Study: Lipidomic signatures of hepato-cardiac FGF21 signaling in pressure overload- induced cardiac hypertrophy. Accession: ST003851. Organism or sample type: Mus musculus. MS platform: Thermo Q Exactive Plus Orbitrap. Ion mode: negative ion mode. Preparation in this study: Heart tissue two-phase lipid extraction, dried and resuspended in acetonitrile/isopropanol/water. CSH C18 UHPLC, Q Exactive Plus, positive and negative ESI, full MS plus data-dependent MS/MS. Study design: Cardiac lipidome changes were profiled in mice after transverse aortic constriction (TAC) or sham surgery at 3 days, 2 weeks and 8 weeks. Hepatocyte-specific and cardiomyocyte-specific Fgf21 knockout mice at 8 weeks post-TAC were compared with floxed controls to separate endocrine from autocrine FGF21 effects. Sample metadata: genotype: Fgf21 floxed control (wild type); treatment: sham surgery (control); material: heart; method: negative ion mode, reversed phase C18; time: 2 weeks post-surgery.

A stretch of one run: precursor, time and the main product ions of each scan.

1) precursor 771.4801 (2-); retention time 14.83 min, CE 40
mz,intensity
152.9949,28
279.2325,100
280.2361,7
283.2438,13
327.2332,33
415.2260,24
463.2266,9
616.3643,3
1215.7233,7
1216.7194,3

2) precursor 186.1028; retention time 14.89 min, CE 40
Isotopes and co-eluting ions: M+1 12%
mz,intensity
70.0594,3
88.9216,4
92.9944,5
99.9245,5
116.9945,8
125.0959,4
145.0759,3
158.8916,5
170.0715,23
186.1029,100

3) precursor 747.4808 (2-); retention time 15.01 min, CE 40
mz,intensity
152.9948,19
279.2326,100
280.2363,18
283.2420,4
327.2332,12
328.2372,2
415.2268,19
416.2303,5
463.2273,3
1216.7412,2

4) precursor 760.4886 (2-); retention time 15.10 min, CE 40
mz,intensity
152.9949,32
279.2328,100
280.2353,15
283.2440,7
305.2483,51
306.2525,11
327.2333,21
415.2276,23
416.2300,5
441.2422,6

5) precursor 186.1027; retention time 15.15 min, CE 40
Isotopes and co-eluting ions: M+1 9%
mz,intensity
116.9946,8
130.9928,4
142.8973,10
145.0762,5
156.0780,4
158.8928,7
166.9928,5
170.0717,20
186.1030,100

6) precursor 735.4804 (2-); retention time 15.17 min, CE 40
mz,intensity
152.9947,17
163.9919,3
279.2325,100
280.2360,8
303.2329,20
415.2261,20
470.2534,3
590.1296,3
666.3902,3
1192.7374,3

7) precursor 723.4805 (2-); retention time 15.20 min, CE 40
mz,intensity
152.9948,13
279.2326,100
280.2365,8
415.2268,16
416.2293,2
592.3672,2
723.4832,1
751.4902,1
1167.7273,5
1168.7301,1

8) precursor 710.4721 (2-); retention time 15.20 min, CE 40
mz,intensity
152.9949,17
167.8659,3
253.2177,38
279.2328,100
280.2354,7
389.2108,7
415.2269,18
1032.4740,3
1141.7135,7
1393.4847,3

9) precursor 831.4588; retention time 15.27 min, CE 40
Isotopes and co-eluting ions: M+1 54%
mz,intensity
78.9575,72
96.9684,7
152.9950,39
243.8032,7
279.2329,100
374.1961,6
415.2278,29
579.7712,6
695.4717,24
831.4611,87

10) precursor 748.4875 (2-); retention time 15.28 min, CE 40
mz,intensity
152.9947,32
279.2326,100
280.2359,22
281.2484,46
282.2522,8
283.2417,4
327.2328,13
415.2265,25
416.2321,5
417.2414,6

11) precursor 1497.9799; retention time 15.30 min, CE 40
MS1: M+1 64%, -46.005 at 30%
mz,intensity
152.9948,51
279.2325,92
281.2485,24
415.2267,31
433.2366,9
695.4681,8
697.4836,36
743.4686,33
745.4835,7
1497.9828,100

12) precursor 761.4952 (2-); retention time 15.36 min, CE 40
mz,intensity
152.9951,30
185.7632,5
279.2326,100
280.2377,7
281.2477,5
305.2483,8
307.2647,57
327.2332,24
415.2279,27
1215.7070,6

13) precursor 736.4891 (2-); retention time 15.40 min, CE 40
mz,intensity
152.9947,21
279.2325,100
280.2371,19
305.2492,29
306.2530,7
338.6111,5
415.2261,16
416.2328,5
914.3176,4
1135.0626,4

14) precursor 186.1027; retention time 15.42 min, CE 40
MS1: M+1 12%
mz,intensity
92.9943,4
99.9243,6
116.9943,7
119.0542,3
145.0763,4
158.8921,5
161.1308,4
166.9917,4
170.0711,16
186.1028,100

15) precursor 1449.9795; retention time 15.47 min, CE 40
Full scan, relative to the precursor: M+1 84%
mz,intensity
152.9947,41
279.2325,86
281.2484,18
415.2268,26
433.2365,7
695.4677,35
697.4831,35
831.4610,4
833.4761,4
1449.9822,100

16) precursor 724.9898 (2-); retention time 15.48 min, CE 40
mz,intensity
152.9947,19
279.2326,100
280.2360,22
281.2484,39
282.2522,8
415.2269,20
416.2308,5
417.2455,4
1169.7556,2
1170.7478,3

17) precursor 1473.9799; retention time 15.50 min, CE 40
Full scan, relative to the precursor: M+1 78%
mz,intensity
152.9948,37
279.2326,70
281.2488,9
305.2484,6
415.2263,20
695.4678,16
697.4832,11
719.4678,12
721.4835,18
1473.9803,100

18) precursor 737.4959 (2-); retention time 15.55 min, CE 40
mz,intensity
152.9948,17
279.2327,100
280.2363,19
281.2469,6
305.2499,3
307.2638,32
308.2663,7
415.2268,17
416.2306,5
1196.7633,2

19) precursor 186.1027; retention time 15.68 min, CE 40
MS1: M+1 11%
mz,intensity
58.0506,4
69.8859,3
73.0721,3
116.9941,4
141.0501,3
158.8922,3
170.0714,21
184.0423,5
186.1028,100

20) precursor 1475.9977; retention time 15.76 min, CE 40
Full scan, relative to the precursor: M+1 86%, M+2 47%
mz,intensity
152.9947,40
279.2325,66
281.2481,14
307.2646,7
415.2272,18
695.4680,15
697.4831,11
721.4830,12
723.4979,14
1475.9950,100

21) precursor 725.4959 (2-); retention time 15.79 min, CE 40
mz,intensity
152.9946,20
279.2327,84
280.2368,9
281.2484,100
282.2511,8
415.2266,19
416.2317,3
417.2425,9
593.3710,3
1169.7423,5

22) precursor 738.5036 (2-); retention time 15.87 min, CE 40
mz,intensity
152.9949,19
164.3891,4
279.2328,100
280.2355,9
281.2481,29
307.2636,23
309.2799,25
415.2261,20
997.2997,4
1198.7854,5

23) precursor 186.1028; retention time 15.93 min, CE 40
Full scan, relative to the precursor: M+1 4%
mz,intensity
92.9934,4
99.9242,5
115.9192,9
116.9943,4
125.0960,4
142.8970,6
145.0753,6
158.8917,7
170.0713,22
186.1028,100

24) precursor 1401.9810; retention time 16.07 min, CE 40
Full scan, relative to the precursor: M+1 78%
mz,intensity
96.9681,6
152.9947,45
255.2332,85
279.2321,15
281.2486,19
391.2275,20
409.2368,6
671.4681,31
673.4838,32
1401.9812,100

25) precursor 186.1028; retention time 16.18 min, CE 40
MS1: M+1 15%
mz,intensity
61.9866,6
99.9242,6
100.9446,5
111.8928,4
115.9194,53
127.8879,6
142.8970,4
145.0764,6
170.0712,14
186.1029,100

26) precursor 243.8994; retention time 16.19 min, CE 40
mz,intensity
61.9868,100
68.9530,2
68.9565,2
115.9194,71
151.9122,3
158.9747,10
159.8922,2
197.9059,19
217.9010,4
243.8999,25

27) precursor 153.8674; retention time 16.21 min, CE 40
mz,intensity
61.9869,1
67.9545,1
82.9701,1
153.8676,100

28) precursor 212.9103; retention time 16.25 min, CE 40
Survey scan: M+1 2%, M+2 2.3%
mz,intensity
68.9941,4
112.9844,5
116.9948,1
118.9229,100
164.9959,1
173.0000,1
180.8583,2
192.9899,4
193.0073,1
212.9106,24

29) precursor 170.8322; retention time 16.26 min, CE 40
mz,intensity
61.9869,22
92.9941,6
102.9986,2
104.9943,8
120.9895,3
124.8933,3
126.8795,2
127.0752,3
142.9915,4
170.8324,100

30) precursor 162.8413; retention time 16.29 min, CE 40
mz,intensity
61.9869,5
91.0176,6
92.9943,34
94.9932,6
116.9195,100
118.9235,6
118.9911,18
119.0132,8
142.9922,16
162.8415,80
